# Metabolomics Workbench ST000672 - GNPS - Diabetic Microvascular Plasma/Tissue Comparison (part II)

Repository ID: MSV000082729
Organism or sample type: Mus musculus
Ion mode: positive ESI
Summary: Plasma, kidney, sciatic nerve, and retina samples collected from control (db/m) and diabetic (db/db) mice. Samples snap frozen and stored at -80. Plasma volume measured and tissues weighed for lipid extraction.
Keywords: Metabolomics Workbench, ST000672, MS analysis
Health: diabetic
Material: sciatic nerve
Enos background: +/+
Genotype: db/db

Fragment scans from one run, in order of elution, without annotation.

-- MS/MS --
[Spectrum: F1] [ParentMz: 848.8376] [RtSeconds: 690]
         m/z           RA
    533.5262           43
    549.4838          273
    549.5573          117
    551.4999          345
    575.5007         1000
    575.5720           89
    577.5155          260
    577.5884          125
    603.5319           46
    761.5841           46

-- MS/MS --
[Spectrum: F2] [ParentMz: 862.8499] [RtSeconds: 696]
         m/z           RA
    519.5121           47
    533.5280           82
    535.5432           31
    547.5425           83
    561.5552           73
    563.5023           45
    563.5732          461
    565.5171           24
    575.5027           32
    575.5734           75
    577.5141           24
    577.5910           57
    589.5189           48
    589.5890          292
    591.6039          326
    603.6064           19
    761.5804           21
    845.8251           29
    862.8541         1000

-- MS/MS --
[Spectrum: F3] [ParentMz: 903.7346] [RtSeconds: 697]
         m/z           RA
    601.5172           90
    602.5191          175
    603.5312          513
    604.5356         1000
    605.5447           74
    606.5500          137
    886.7874           90

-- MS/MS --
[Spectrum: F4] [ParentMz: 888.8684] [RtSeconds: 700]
         m/z           RA
    184.0733           33
    533.5281           51
    545.5276           20
    547.5389           34
    561.5624           38
    575.4973           20
    575.5748           14
    587.5756           25
    589.5162          152
    589.5876          223
    591.5316           87
    591.6035           86
    601.5153           78
    603.5321           53
    603.6050           30
    615.5307           14
    615.6046           18
    617.6201          313
    689.6373           15
    703.6581           68
    853.8429           17
    871.7687           30
    871.8412           32
    888.8683         1000

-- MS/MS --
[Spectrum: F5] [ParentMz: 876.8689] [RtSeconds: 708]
         m/z           RA
    575.5003          131
    576.5035           61
    577.5157         1000
    578.5195           43
    579.5271          127
    602.5192           49
    603.5311          706
    605.6199           64
    859.7671           53

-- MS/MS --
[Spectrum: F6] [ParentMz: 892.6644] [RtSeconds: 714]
         m/z           RA
    534.5339            8
    548.5491            9
    562.5562            9
    563.5704           10
    591.5258           20
    591.6003            9
    592.5314            9
    592.6033           24
    593.5424           20
    593.6154           27
    605.5411           10
    605.6127           12
    607.6266            8
    619.5605           20
    619.6307           18
    620.6358           23
    621.6465           24
    687.6334           15
    707.5908           10
    709.6047           50
    810.5795           20
    810.6066           14
    827.6544           17
    832.5055            9
    833.5980           67
    857.7057           14
    875.7078           12
    892.6681         1000

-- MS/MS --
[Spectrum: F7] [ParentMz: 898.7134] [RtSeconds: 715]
         m/z           RA
    184.0735           76
    599.4995          713
    601.5162         1000
    603.5333           78
    881.7551          366

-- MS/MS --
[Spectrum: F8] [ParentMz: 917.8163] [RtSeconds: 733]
         m/z           RA
     59.0626           37
    602.5109           10
    603.5201            9
    604.5387           14
    617.5447           28
    618.5490           31
    619.5607            8
    620.5687           16
    689.6420           14
    734.6075            8
    776.5820           23
    776.6160           12
    786.5929            8
    797.5472            9
    816.6426           20
    822.4821           20
    830.5606           22
    830.5964           13
    830.6644           18
    832.5788           30
    832.6577           37
    835.6639          148
    854.4886           11
    854.5636           19
    859.7042           35
    899.7497            9
    914.8459            8
    917.8245         1000

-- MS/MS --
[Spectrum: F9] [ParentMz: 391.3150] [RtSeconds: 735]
         m/z           RA
    149.0236         1000
    167.0341          125
    279.1592           73

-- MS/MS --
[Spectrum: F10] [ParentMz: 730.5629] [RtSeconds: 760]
         m/z           RA
    294.3149           17
    339.2886          369
    340.2905           24
    341.2939           16
    392.2911          203
    462.2920           20
    589.5522           98
    730.5694         1000

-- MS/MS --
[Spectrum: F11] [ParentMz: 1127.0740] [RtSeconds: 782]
         m/z           RA
    603.5317          155
    825.7641           24
    827.7810          314
    829.7968           27
    853.7959           13
   1110.0341           24
   1127.0607         1000

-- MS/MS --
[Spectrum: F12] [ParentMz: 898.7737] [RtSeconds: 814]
         m/z           RA
    184.0718           18
    599.5005          176
    601.5146          276
    603.5307           19
    713.6377           15
    881.7552           89
    898.7723         1000

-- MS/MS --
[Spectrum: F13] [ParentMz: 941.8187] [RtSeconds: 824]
         m/z           RA
     59.0631           33
    854.5714           22
    856.7426           72
    881.5723           10
    881.6016            9
    881.6489           11
    881.7492           27
    883.7324            7
    883.7745           10
    938.8096            5
    941.8222         1000

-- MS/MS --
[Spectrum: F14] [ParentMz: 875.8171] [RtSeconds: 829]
         m/z           RA
    184.0723           58
    575.5002          475
    576.5040          940
    577.5167          343
    578.5203          655
    601.5155          379
    602.5185          884
    603.5308           82
    604.5353          169
    689.6406           85
    690.6422         1000
    788.6133           78
    858.7576          177

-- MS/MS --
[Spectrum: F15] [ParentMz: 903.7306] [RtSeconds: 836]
         m/z           RA
    601.5142           80
    602.5197          159
    603.5312          500
    604.5345         1000
    605.5452           86
    606.5492          139
    886.7874           82

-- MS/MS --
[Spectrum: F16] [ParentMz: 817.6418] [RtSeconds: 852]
         m/z           RA
    184.0728          128
    185.0762           18
    339.2899           14
    392.2872            7
    589.5519            5
    632.5662           23
    702.6486            7
    730.5671           40
    759.5728            6
    817.6519         1000

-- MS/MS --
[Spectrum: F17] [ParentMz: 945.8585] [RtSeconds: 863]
         m/z           RA
     59.0634           17
     88.1133           51
    184.0704           16
    605.2910           12
    661.6151           13
    783.5677            6
    798.5332            7
    825.5656            7
    844.6766          141
    858.6856          109
    872.7050            8
    885.5062            6
    885.5482            6
    885.5923            9
    885.7141           12
    887.7114            9
    894.6943           14
    945.8557         1000

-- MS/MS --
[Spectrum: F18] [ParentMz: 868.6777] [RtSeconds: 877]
         m/z           RA
    184.0723           48
    207.9969           34
    571.4572            7
    599.4980            7
    600.4997           13
    661.6104           27
    663.6219            8
    683.5925           57
    685.6100           12
    724.4935           23
    751.5392           18
    781.5652           11
    782.5858            9
    783.5680          171
    808.4094            9
    808.5712            7
    809.5894           40
    810.5956           47
    865.8167            8
    868.6678         1000

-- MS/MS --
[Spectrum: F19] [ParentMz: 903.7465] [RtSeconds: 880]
         m/z           RA
    601.5164           81
    602.5190          148
    603.5312          485
    604.5348         1000
    605.5442           81
    606.5502          124
    886.7903           79

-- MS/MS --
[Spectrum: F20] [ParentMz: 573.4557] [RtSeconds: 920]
         m/z           RA
     59.0633         1000
     88.1136          103
    412.3429           82
    414.2620           45
    415.2795           45
    453.1780          211
    513.2072          150
    513.2318           83
    513.3085           67

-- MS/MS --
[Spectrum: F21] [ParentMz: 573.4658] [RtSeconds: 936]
         m/z           RA
     59.0626          188
    182.1620            8
    261.1032           14
    299.2492            8
    356.2832           22
    384.3113            9
    411.3428           16
    412.3483            9
    413.2714           25
    415.2831            9
    453.1854           17
    469.2136           12
    513.1757           13
    513.2175           10
    513.2419           52
    515.3425            8
    517.1945           10
    522.2946           13
    529.2120            8
    538.4796           36
    555.2531            8
    556.2230           11
    573.4632         1000

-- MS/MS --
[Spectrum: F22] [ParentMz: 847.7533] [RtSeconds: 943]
         m/z           RA
    184.0717           97
    547.4623           35
    548.4731           69
    549.4838           71
    550.4858          139
    573.4852           75
    574.4888          175
    575.5017          101
    576.5029          210
    602.5221           47
    661.6110           84
    662.6123          829
    760.5812          394
    789.6163           57
    830.7222           43
    847.7511         1000

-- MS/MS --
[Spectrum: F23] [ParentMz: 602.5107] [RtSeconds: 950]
         m/z           RA
     88.1129          257
    212.1170           70
    507.1517           60
    525.2153           13
    537.2482           13
    602.5148         1000

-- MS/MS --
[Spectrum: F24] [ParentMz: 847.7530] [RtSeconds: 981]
         m/z           RA
    184.0729           87
    547.4683           37
    548.4722           59
    549.4861           70
    550.4897          122
    573.4882           79
    574.4899          168
    575.5025           83
    576.5059          193
    602.5220           43
    661.6107           66
    662.6129          777
    760.5797          361
    789.6156           49
    830.7311           38
    847.7493         1000

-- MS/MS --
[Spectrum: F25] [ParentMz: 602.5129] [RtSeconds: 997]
         m/z           RA
     88.1135          290
    212.1188           72
    417.2542           30
    507.1540           55
    525.2192           45
    542.2252           14
    602.5157         1000

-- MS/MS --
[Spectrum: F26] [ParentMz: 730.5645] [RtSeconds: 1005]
         m/z           RA
    294.3141           19
    339.2884          384
    340.2910           27
    341.2943           16
    391.2781           16
    392.2898          208
    462.2968           22
    589.5529          105
    712.5635           23
    730.5701         1000

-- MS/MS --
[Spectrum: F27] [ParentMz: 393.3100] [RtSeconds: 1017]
         m/z           RA
     71.0869           45
    149.0229         1000
    150.0262          972
    151.0278          624
    167.0332          114
    168.0372          109
    169.0387           86
    280.1630           66
    281.1651          115

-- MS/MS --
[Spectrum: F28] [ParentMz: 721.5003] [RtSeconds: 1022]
         m/z           RA
    606.5502          630
    721.4984         1000

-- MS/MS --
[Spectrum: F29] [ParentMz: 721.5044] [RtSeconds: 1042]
         m/z           RA
    606.5512          653
    704.5194           34
    721.4996         1000

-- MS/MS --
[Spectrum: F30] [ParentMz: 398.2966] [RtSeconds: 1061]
         m/z           RA
     88.1133          313
    102.1288          168
    155.0320           28
    173.0432           16
    256.9612           30
    269.0326           53
    269.1068           20
    286.1697           25
    297.1508           14
    297.2279           64
    311.1719           15
    311.2075           40
    312.9858           33
    316.1892           59
    337.9691           91
    338.0400           32
    338.0892           17
    338.1304           19
    338.9658          114
    345.1912           15
    357.1440           55
    363.2022           28
    363.2773           36
    381.2394           24
    381.3710           32
    398.2989         1000

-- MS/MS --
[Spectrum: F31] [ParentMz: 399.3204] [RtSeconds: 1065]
         m/z           RA
     88.1131           53
    180.9780           43
    256.9636          378
    299.1609           42
    338.9667         1000
    399.3209          350

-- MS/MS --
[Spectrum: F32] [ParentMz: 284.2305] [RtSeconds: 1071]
         m/z           RA
     73.0303           50
     88.1131         1000
     89.0614           43
    114.9615           63
    133.0878           95
    183.1125           41
    197.1270           90
    199.1831          149
    201.1630           50
    225.1245           49
    239.1476          318
    242.1486           47
    266.1866           59
    267.1471          295
    267.1929           86
    267.2282          121
    284.2290          617

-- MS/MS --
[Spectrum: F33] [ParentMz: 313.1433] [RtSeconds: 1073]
         m/z           RA
     88.1146           46
     91.0557          795
    149.0234         1000
    205.0846          292
    313.1437          840

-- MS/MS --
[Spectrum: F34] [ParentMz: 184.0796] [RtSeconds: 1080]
         m/z           RA
     55.0600           66
     82.9986         1000
     84.0824          221
    101.0086          312
    101.0174           52
    101.1078           51
    124.0242          459
    125.1035          108
    142.0371           53
    142.0598           71
    142.0901           71
    143.0565          444
    143.0769           89
    184.0763          416

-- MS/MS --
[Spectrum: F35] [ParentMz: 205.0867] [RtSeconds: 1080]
         m/z           RA
     83.0033           73
     84.9979         1000
    102.0102           81
    103.0066          470
    118.0863          877
    145.0150          217
    145.0479          483
    163.0296          153
    163.0602           51
    170.9685          157
    186.9957          274
    187.9949          330

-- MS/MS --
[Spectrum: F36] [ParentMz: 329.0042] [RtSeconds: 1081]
         m/z           RA
     80.9754           36
     88.1148           83
     98.9843          838
    174.9905          358
    176.9816           50
    176.9876          144
    242.1420           38
    250.9982          147
    252.9961          301
    270.1411           61
    312.1580           57
    329.0035         1000

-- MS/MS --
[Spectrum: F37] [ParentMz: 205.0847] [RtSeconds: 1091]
         m/z           RA
     83.9963          144
     84.9973          457
     85.0133          127
     87.0458           88
     98.9748          125
    103.0056          515
    107.0838           69
    118.0864         1000
    121.0117           69
    121.0976           69
    124.0835           70
    127.9566          271
    128.9566          103
    143.0575           75
    144.0569           94
    145.0158          232
    145.0532          587
    160.9575           80
    163.0648           80
    163.9687          121
    169.9648          272
    170.0886          205
    170.1236           82
    170.9674           77
    186.9929           91
    187.0334           86
    188.0037          216
    188.0850           65

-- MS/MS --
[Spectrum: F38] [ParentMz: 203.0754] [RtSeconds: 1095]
         m/z           RA
     82.9993         1000
    101.0088          779
    101.9514           55
    102.0907           56
    143.0185          229
    143.0549          815
    161.0339           43
    161.0656           58
    161.9689           45

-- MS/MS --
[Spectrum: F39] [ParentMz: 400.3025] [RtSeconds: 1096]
         m/z           RA
     88.1134         1000
    121.0651           71
    165.0925           63
    256.9620           76
    257.9644           51
    271.1521          432
    339.9676          236
    383.2773          513
    400.3021          539

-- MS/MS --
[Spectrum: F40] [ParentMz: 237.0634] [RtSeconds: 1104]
         m/z           RA
     54.9898           57
     88.1133          124
     98.9762         1000
    158.9954          438
    159.0325          496
    195.1205           45
    219.0148           64
    219.0559          125
    219.0866          110

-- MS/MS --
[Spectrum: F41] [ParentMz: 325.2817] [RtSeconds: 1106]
         m/z           RA
     88.1129          508
    127.0861           95
    178.9456           78
    180.1806           39
    182.0697           39
    196.1388           41
    198.1681           41
    199.1449           72
    202.9999           72
    208.1726          321
    220.9660           90
    223.1091          162
    224.0968           98
    224.1777           43
    226.1755          163
    238.1562          246
    239.9675           45
    242.1545          102
    242.1897           56
    264.9627           47
    265.0344           94
    265.1591           79
    267.1382           59
    280.9752           85
    283.1869           37
    307.2285           38
    308.2399          119
    325.2778         1000

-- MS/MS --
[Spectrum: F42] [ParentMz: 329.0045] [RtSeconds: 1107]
         m/z           RA
     59.0690           41
     88.1147           55
     98.9848         1000
    174.9907          439
    176.9876          315
    250.9990          265
    252.9969          414
    312.1472           61
    312.1700           64
    329.0076          927

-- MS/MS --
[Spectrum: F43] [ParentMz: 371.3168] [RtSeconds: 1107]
         m/z           RA
     59.0628          575
     73.0266           28
     88.1136          316
     88.1246           93
    100.1130          122
    100.1225           50
    101.0611           67
    102.0916           33
    102.1293          100
    111.0464           70
    129.0545          276
    147.0638          167
    157.0964           62
    173.1350           65
    241.1803           51
    249.1832          105
    259.1891          204
    267.0044           54
    267.0298           54
    284.1996           84
    311.0140           29
    311.0339          146
    311.0924           29
    311.1746           88
    312.9298           88
    371.3114         1000

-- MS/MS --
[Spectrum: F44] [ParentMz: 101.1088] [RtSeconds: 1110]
         m/z           RA
     55.0570          159
     56.0604          251
     59.0635          346
     60.0467           30
     82.9994           45
     83.0858           28
     84.0899          309
    101.1107         1000

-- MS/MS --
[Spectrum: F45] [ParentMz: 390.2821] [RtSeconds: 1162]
         m/z           RA
     55.0549           44
     59.0659           51
     84.0848          108
     88.1138          789
    100.1127          236
    102.1302          164
    123.0801           82
    130.0581           67
    264.1386           48
    269.9601          218
    271.9400           73
    303.1811           51
    307.1803          129
    330.0176           80
    348.9893          565
    349.0581          289
    355.0693          222
    355.2288          167
    355.2899         1000
    373.1670           85
    373.1847           57
    373.2119           57
    373.3086          513

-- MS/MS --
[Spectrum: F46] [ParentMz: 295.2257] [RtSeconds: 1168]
         m/z           RA
     84.0822          295
     88.1122          275
     98.9740          278
    127.0847          299
    128.0556          190
    161.0927          354
    162.1013          587
    175.1139          277
    179.1103          224
    193.1021          194
    193.1232          233
    193.9192          195
    194.0912          525
    194.1216          448
    201.0488          317
    204.1090          519
    208.1087          201
    211.1221          345
    212.1011          244
    212.1377          976
    216.8894          267
    221.1164          789
    222.1178          833
    234.8967          899
    239.1258          389
    253.1410          400
    253.1617         1000
    278.1848          746
